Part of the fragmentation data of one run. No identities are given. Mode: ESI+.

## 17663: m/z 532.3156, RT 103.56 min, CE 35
major [> 15 %]: 163.0531, 206.9935, 221.1356, 251.0140, 263.0422, 294.8353 | minor [≤ 15 %]: 177.0694, 190.9339, 234.8973, 253.1598, 307.0678, 350.9315, 382.7580, 424.8737

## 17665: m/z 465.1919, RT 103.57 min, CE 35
major [> 15 %]: 211.1382, 214.2428, 231.2460, 269.0706, 275.1280, 277.1998, 293.0784, 296.3289, 297.0200, 309.1592, 317.2581, 336.4070, 345.1970, 370.0045, 371.2809, 375.4366, 403.4236, 405.2460, 407.3482, 415.1902, 422.4326, 429.4138, 446.3347, 447.3900 | minor [≤ 15 %]: 151.0316, 221.0100, 222.1661, 246.9287, 280.1703, 294.9836, 338.1953, 360.7445, 377.4457, 388.2126, 393.3863, 421.4623

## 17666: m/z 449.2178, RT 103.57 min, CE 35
major [> 15 %]: 277.2522, 279.0781, 297.1855, 339.0823, 340.1402, 341.1841, 376.1171, 403.4520, 430.9347 | minor [≤ 15 %]: 141.9979, 147.9368, 223.2007, 225.2533, 227.1158, 263.1284, 273.2334, 285.0496, 298.8859, 328.3801, 342.3984, 345.2619, 349.3009, 359.4443, 389.4417, 398.9902, 405.3669, 418.4053

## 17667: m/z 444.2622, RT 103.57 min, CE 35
major [> 15 %]: 297.0792, 336.8619, 338.1998, 339.0278 | minor [≤ 15 %]: 146.9186, 295.0304, 296.3385

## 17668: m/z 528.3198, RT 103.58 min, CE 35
major [> 15 %]: 243.2396, 245.0161, 266.2859, 282.3539, 294.2415, 336.4175, 393.4821, 394.2696, 395.0870, 402.0585, 407.4787, 428.6974, 430.4742, 468.0975, 470.2252, 479.5748, 482.8279, 485.6573, 492.5988, 498.9610, 501.4704

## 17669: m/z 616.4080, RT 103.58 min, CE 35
major [> 15 %]: 183.0901, 222.1592, 377.1530, 378.0531, 429.3822, 524.3342, 555.4316, 557.3430, 558.7893, 571.4987, 598.2784, 599.5495 | minor [≤ 15 %]: 185.0849, 195.2373, 267.2537, 298.0929, 308.0711, 312.2318, 344.3378, 385.3696, 399.3387, 408.8025, 514.2277, 516.4484, 598.9405

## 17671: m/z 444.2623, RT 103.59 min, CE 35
major [> 15 %]: 297.1076, 336.8441, 338.1434, 339.1142 | minor [≤ 15 %]: 147.0314, 294.9411, 296.1474

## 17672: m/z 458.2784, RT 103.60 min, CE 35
major [> 15 %]: 148.0389, 190.2212, 205.9665, 290.1992, 304.1165, 336.8538, 345.3754, 348.0460, 382.4396, 398.7036, 414.1871, 415.4405, 425.2875, 429.3506, 440.2750, 441.1377, 443.2783, 444.1451 | minor [≤ 15 %]: 146.9434, 208.9326, 299.0340, 320.7799, 430.4061

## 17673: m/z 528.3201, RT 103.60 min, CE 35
major [> 15 %]: 173.9766, 177.9364, 258.8951, 273.2763, 274.3199, 295.0143, 338.1472, 362.2182, 394.1430, 438.9856, 440.5163, 485.6741, 496.4510, 501.2591, 510.3320, 511.5181

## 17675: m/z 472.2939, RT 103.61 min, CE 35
major [> 15 %]: 145.0636, 162.1639, 195.1741, 207.0472, 209.0534, 219.2482, 263.0031, 276.3373, 287.2594, 303.1712, 304.3118, 310.0760, 317.9926, 318.9538, 325.1668, 329.0768, 332.3846, 366.1950, 412.1175, 422.3219, 429.2202, 430.5190, 439.1447, 441.3856, 443.3795, 444.7197, 454.3309, 456.3062, 457.2916 | minor [≤ 15 %]: 172.9041, 272.0643

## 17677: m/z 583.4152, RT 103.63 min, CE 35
major [> 15 %]: 491.4044, 565.3835 | minor [≤ 15 %]: 209.0862, 219.1009, 221.2773, 223.2033, 235.1291, 247.2057, 253.2965, 275.3118, 277.2432, 283.1920, 285.0518, 287.2606, 297.2567, 301.2997, 319.3113, 357.3725, 361.3714, 363.2251, 375.3016, 377.3810, 379.1761, 391.1454, 397.3627, 403.4030, 425.2304, 427.3843, 451.4686, 490.5837, 509.3835, 523.2189, 525.3551, 527.3178, 547.4701, 568.2347

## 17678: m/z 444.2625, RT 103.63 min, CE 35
major [> 15 %]: 297.0845, 336.9988, 338.0833, 339.0627 | minor [≤ 15 %]: 146.9530, 295.0154, 296.1407, 336.1976

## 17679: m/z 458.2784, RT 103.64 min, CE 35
major [> 15 %]: 161.1829, 261.0665, 276.3163, 321.3971, 349.9470, 375.3562, 387.3647, 398.6820, 400.2619, 401.1036, 416.1615, 427.2755, 442.5398, 443.3841

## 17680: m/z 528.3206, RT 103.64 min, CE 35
major [> 15 %]: 293.1760, 340.7691, 386.1406, 393.0248, 394.3417, 511.4221

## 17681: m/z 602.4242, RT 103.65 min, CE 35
major [> 15 %]: 509.5505, 510.4269, 566.3743, 584.4255 | minor [≤ 15 %]: 209.0829, 210.2439, 221.1543, 222.0612, 223.1286, 260.8361, 301.3764, 313.3646, 332.1375, 353.2698, 362.2576, 366.1561, 367.2917, 380.4069, 393.3683, 394.2231, 400.3432, 419.3347, 422.3623, 443.3745, 444.3248, 492.3674, 496.4014, 508.6993, 522.3956, 544.6186, 582.3913

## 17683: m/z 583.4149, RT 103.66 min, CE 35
major [> 15 %]: 491.3365, 565.3557 | minor [≤ 15 %]: 165.0462, 183.1171, 197.1574, 203.1101, 207.0375, 209.2521, 221.1388, 225.1299, 233.1674, 235.0463, 239.1709, 247.0917, 249.2838, 261.2279, 273.1520, 277.2686, 283.2375, 311.1346, 312.2570, 313.2334, 329.1218, 361.4016, 375.4352, 377.3862, 391.2964, 403.3810, 411.4772, 419.3391, 423.3737, 509.4307, 525.3113, 527.4689, 537.3330, 547.4434

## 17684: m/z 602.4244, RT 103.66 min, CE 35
major [> 15 %]: 509.3934, 510.5126, 584.3972 | minor [≤ 15 %]: 209.2455, 210.2487, 221.1972, 222.0975, 223.0907, 249.2246, 282.2346, 289.2530, 318.2843, 322.3934, 328.2256, 354.3521, 367.3038, 379.2539, 380.2111, 392.3668, 393.2341, 394.3245, 420.3361, 422.3928, 443.4070, 496.5468, 508.2891, 544.3594, 546.4365, 566.4864, 582.2653

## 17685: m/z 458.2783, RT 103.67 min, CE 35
major [> 15 %]: 236.9266, 246.2978, 261.1084, 313.1047, 337.1548, 398.1778, 399.2402, 400.4225, 430.3873, 440.4836, 444.3901 | minor [≤ 15 %]: 147.1893, 194.0410, 248.1838, 299.1687, 338.4075, 371.2583, 387.2141, 441.4695

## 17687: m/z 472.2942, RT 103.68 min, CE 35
major [> 15 %]: 142.8695, 147.0174, 177.1027, 224.8585, 255.1690, 268.2847, 282.2768, 284.3289, 337.0925, 342.2272, 352.1304, 353.2934, 370.0027, 387.3755, 398.2396, 400.2843, 405.5003, 412.4095, 414.2881, 439.9498, 442.3719, 454.2988 | minor [≤ 15 %]: 229.0762, 239.0209, 253.2825, 281.2184, 292.0809, 332.2768, 340.0954, 381.3959, 384.1495, 422.8701

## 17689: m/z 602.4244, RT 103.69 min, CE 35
major [> 15 %]: 509.3377, 510.3159, 584.4941 | minor [≤ 15 %]: 205.0622, 209.1375, 211.0846, 221.1263, 222.1382, 223.0936, 237.1794, 238.0892, 249.2832, 288.2062, 290.3242, 300.3589, 352.3187, 353.2953, 354.2464, 366.3149, 367.4147, 371.3885, 378.3895, 379.4068, 390.2404, 391.2148, 392.3693, 393.6518, 420.7166, 443.3033, 492.4830, 508.2173, 522.6735, 544.5767, 546.3574, 548.4462, 566.4510

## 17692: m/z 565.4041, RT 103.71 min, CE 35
major [> 15 %]: 221.2222, 231.2554, 273.2176, 277.2109, 296.1711, 421.4930, 433.2169, 447.4079, 473.2853, 506.4565, 509.3192, 519.3854, 546.6183, 547.3888 | minor [≤ 15 %]: 163.0418, 207.0368, 211.1648, 235.1342, 261.2166, 297.3592, 301.2517, 313.3749, 337.3199, 351.2960, 357.0588, 364.3058, 409.2332, 411.0230, 413.3412, 424.7593, 431.5016, 443.3090, 465.3334, 485.3573, 491.3552, 529.3692

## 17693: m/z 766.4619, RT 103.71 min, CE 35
major [> 15 %]: 221.0865, 233.1002, 234.9456, 264.9400, 277.0443, 279.0164, 320.9784, 406.9291, 450.9099, 494.9722, 558.0250 | minor [≤ 15 %]: 236.9814, 248.9093, 263.1218, 266.1278, 293.1096, 308.9821, 310.1196, 323.0389, 364.8923, 395.1272, 404.9676, 406.0860, 408.7296, 449.8086, 452.7334, 482.9683, 494.2974, 514.1868, 539.0943, 602.2285, 635.9427, 705.4556, 707.3961, 747.2901, 748.2986

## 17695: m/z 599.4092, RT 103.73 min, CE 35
major [> 15 %]: 221.1823, 507.3245, 581.5131 | minor [≤ 15 %]: 203.0931, 207.1419, 209.2046, 233.2692, 281.2200, 299.2522, 359.2939, 364.3554, 365.3085, 377.3372, 391.3908, 415.3685, 419.3322, 441.4478, 489.4517, 493.3698, 563.5038

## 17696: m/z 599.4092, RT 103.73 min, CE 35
major [> 15 %]: 221.0947, 507.4901, 508.3538, 564.4953, 581.7628, 582.5063 | minor [≤ 15 %]: 203.1049, 207.0747, 209.1835, 210.0981, 222.1921, 223.0500, 233.0756, 235.1860, 237.1320, 247.2740, 281.3189, 282.0935, 287.2673, 299.1907, 300.1803, 352.2797, 360.2831, 365.2789, 377.3304, 378.2671, 392.3053, 402.3303, 416.4147, 418.3253, 420.3130, 441.2691, 442.4130, 494.4236, 526.4227, 543.9395

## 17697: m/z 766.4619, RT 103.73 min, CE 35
major [> 15 %]: 221.1339, 232.9510, 235.0658, 249.0113, 264.9459, 266.0538, 277.1036, 293.0265, 309.0784, 320.9717, 364.9763, 406.9890, 450.1475, 450.8781, 495.0410, 514.0021, 558.1589 | minor [≤ 15 %]: 219.0962, 231.0795, 253.0632, 260.9473, 262.9981, 272.9548, 279.0013, 310.1558, 404.8810, 406.1970, 408.7548, 482.9360, 494.1573, 526.3813, 538.6046, 602.1743, 705.5363, 747.4563, 748.3720

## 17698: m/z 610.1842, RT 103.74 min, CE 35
major [> 15 %]: 263.1159, 283.1038, 296.2568, 319.2849, 355.1093, 391.4292, 417.4371, 475.4205, 477.1942, 479.2288, 491.4131, 509.3026, 531.5997, 535.4676, 549.3446, 550.4047, 551.8339, 556.4218, 563.6728, 564.4605, 591.7302, 592.6584 | minor [≤ 15 %]: 209.1745, 255.1724, 379.2345, 381.3832, 411.3340, 495.5165, 499.3250, 501.4140, 507.1611, 581.4727, 595.4686

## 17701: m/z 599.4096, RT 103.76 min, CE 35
major [> 15 %]: 221.1863, 507.4390, 581.4178 | minor [≤ 15 %]: 207.1330, 209.1179, 233.1919, 235.0634, 281.2664, 299.2090, 364.2850, 365.3094, 373.3096, 377.3705, 391.2925, 401.4127, 415.3752, 419.4071, 441.4088, 489.3730, 493.3651, 563.4833

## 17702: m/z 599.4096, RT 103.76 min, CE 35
major [> 15 %]: 221.1138, 507.5430, 508.3887, 564.3294, 581.9067, 582.5356 | minor [≤ 15 %]: 203.1286, 207.0784, 209.1283, 222.0752, 233.1805, 247.2806, 259.2384, 281.1500, 287.3067, 291.2514, 299.3315, 352.3074, 360.3185, 364.3599, 365.3173, 374.3587, 377.2200, 378.3367, 391.3992, 392.3153, 416.3126, 418.3175, 420.4763, 441.4083, 442.3611, 490.3738, 494.3190, 526.4627, 544.3544, 546.3204

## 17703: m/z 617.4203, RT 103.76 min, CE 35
major [> 15 %]: 286.2714, 391.3743, 529.5778, 559.5200, 581.3713, 588.6695, 599.5095 | minor [≤ 15 %]: 175.0183, 185.2045, 221.1354, 222.2061, 255.9742, 298.8094, 301.2045, 309.3456, 319.3116, 344.3961, 347.3010, 362.7000, 395.0553, 415.4177, 431.4739, 451.7573, 458.4166, 488.5426, 498.0724, 519.3298, 530.2240, 531.8467, 536.9135, 541.4776, 555.8829, 557.7947, 571.5821, 589.4341, 600.8112

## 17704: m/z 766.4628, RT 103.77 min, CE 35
major [> 15 %]: 221.0836, 233.0485, 235.1701, 277.0632, 278.9373, 292.9065, 309.0620, 320.8896, 407.0991, 450.7518, 494.9675, 558.1882 | minor [≤ 15 %]: 229.0657, 249.0904, 260.7303, 264.9627, 266.1078, 304.9735, 310.1638, 360.8284, 364.9343, 395.2507, 406.4760, 408.6617, 482.9078, 493.8305, 514.0876, 602.2466, 705.1215, 705.8729, 721.2208

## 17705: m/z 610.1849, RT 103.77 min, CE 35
major [> 15 %]: 203.9135, 268.1953, 276.9724, 294.3176, 296.2830, 355.1642, 364.3595, 371.0960, 405.3267, 415.2035, 437.2136, 489.5572, 490.3413, 510.3201, 517.3331, 518.3649, 521.2352, 533.6005, 535.2800, 551.7465, 566.9495, 578.4457, 591.4592, 592.4348 | minor [≤ 15 %]: 305.0579, 379.6640, 420.4235, 435.1394, 463.2935, 478.4874, 507.5145, 508.1894, 547.5568, 549.4307, 556.4948, 564.3922

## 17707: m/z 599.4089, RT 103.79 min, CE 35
major [> 15 %]: 221.2025, 507.3315, 581.4188 | minor [≤ 15 %]: 203.1575, 207.2000, 209.1825, 233.1789, 237.2159, 247.1852, 281.2998, 287.1625, 299.2623, 359.3034, 364.2084, 365.2990, 373.3889, 377.2905, 387.3518, 391.3695, 401.4387, 415.4479, 419.3658, 431.3990, 441.3076, 489.4723, 493.3779, 563.5526

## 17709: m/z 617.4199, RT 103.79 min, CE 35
major [> 15 %]: 197.2201, 233.2204, 307.0974, 516.5070, 555.5193, 559.4213, 599.5350 | minor [≤ 15 %]: 227.1103, 265.1718, 274.3099, 287.3235, 308.2682, 310.6638, 314.7350, 317.0824, 319.0170, 328.7847, 348.0231, 354.2698, 419.5106, 435.3137, 483.4844, 488.2606, 525.7626, 529.6523, 561.2629, 570.4761, 571.1581, 581.4173, 600.7708

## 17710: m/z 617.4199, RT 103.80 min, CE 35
major [> 15 %]: 310.7434, 530.4582, 557.8550, 558.5824, 559.5768, 574.5754, 600.4244, 601.4738 | minor [≤ 15 %]: 193.1232, 288.3549, 293.2443, 325.0806, 337.3958, 352.3500, 353.3663, 354.6897, 360.3104, 363.3892, 375.7086, 403.0624, 404.9066, 504.6722, 513.5844, 519.8268, 556.6773, 560.4802, 562.7941

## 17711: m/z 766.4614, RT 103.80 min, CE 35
major [> 15 %]: 221.1139, 233.0745, 234.0084, 234.9890, 266.0966, 277.0138, 278.1951, 279.0164, 292.9349, 310.1749, 320.9548, 364.8872, 406.7856, 407.9928, 450.9432, 451.9395, 494.8912, 513.8683 | minor [≤ 15 %]: 222.1711, 248.8739, 253.1178, 264.9800, 304.9586, 309.0518, 320.3094, 321.7911, 337.0340, 365.9460, 409.1862, 496.0414, 514.9934, 538.8770, 558.0530, 559.2021, 602.0255, 603.3143

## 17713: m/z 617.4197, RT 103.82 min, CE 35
major [> 15 %]: 286.2753, 524.3427, 525.4221, 559.5215, 599.4389 | minor [≤ 15 %]: 183.2075, 204.9530, 209.1626, 220.9671, 235.1188, 237.0603, 247.2209, 277.2172, 287.1165, 293.2899, 303.3058, 309.2435, 320.9731, 339.3282, 367.2680, 377.3398, 379.4642, 381.2930, 387.3824, 389.1072, 395.4406, 419.3292, 435.3107, 437.4562, 507.3772, 529.6724, 537.5043, 542.2369, 543.4230, 557.7050, 581.6498

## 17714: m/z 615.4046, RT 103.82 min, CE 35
major [> 15 %]: 221.0827, 286.1841, 523.4030, 597.3812 | minor [≤ 15 %]: 203.0981, 207.2029, 209.0167, 225.0722, 235.1458, 247.1156, 261.2751, 271.2437, 285.2010, 287.2819, 297.1512, 299.1755, 307.2693, 311.2720, 312.2126, 315.3403, 321.0756, 323.1986, 359.2358, 363.1697, 371.1784, 377.3403, 378.2287, 389.1646, 407.3786, 417.3922, 439.4464, 441.3459, 505.3865, 557.3383, 561.4932, 579.3099

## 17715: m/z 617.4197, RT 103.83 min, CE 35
major [> 15 %]: 275.8063, 286.3029, 287.3489, 312.3207, 409.2977, 416.3742, 468.4228, 526.1300, 538.3332, 558.3122, 560.3735, 600.4500 | minor [≤ 15 %]: 178.1529, 193.1596, 205.0742, 210.1945, 221.2358, 253.2305, 254.3033, 293.0688, 354.2667, 413.4769, 421.2786, 428.0440, 461.4029, 475.6917, 490.5728, 506.5715, 512.5360, 531.5468, 544.3931, 557.4916, 562.5870, 583.5682, 603.0768, 603.8126

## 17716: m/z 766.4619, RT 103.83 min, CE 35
major [> 15 %]: 221.1404, 233.1063, 234.1863, 235.1096, 264.8433, 266.1074, 277.0416, 278.1284, 278.9724, 292.9414, 310.0920, 320.8355, 336.9274, 406.9694, 407.9878, 450.9531, 451.9181, 495.1280, 513.8755, 514.9222, 558.1175 | minor [≤ 15 %]: 236.2616, 248.8941, 293.9058, 309.0703, 354.3079, 363.2460, 364.8413, 406.3337, 450.1848, 494.3150, 496.0016, 559.0243, 602.2108, 603.3914, 749.3766

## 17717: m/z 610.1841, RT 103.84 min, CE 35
major [> 15 %]: 238.7804, 255.1056, 311.3055, 355.2812, 356.0906, 371.1609, 467.4030, 550.2736, 575.7409, 592.4683, 593.5500, 595.4845 | minor [≤ 15 %]: 268.1982, 281.9204, 299.2484, 323.1876, 336.3059, 416.0317, 470.3552, 479.3327, 482.2142, 507.2859, 518.6147, 519.2411, 531.6987, 552.3578, 560.7211, 565.2964, 569.6179, 583.6407, 594.3153

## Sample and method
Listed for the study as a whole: Petroselinum crispum, blank sample
Instrument: LTQ-FT (Thermo Fisher Scientific)
Sample: treatment: greenhouse grown; organism: Petroselinum crispum; tissue: shoot; cultivar: Paramount
Dataset: LC-MS analysis of parsley
Repository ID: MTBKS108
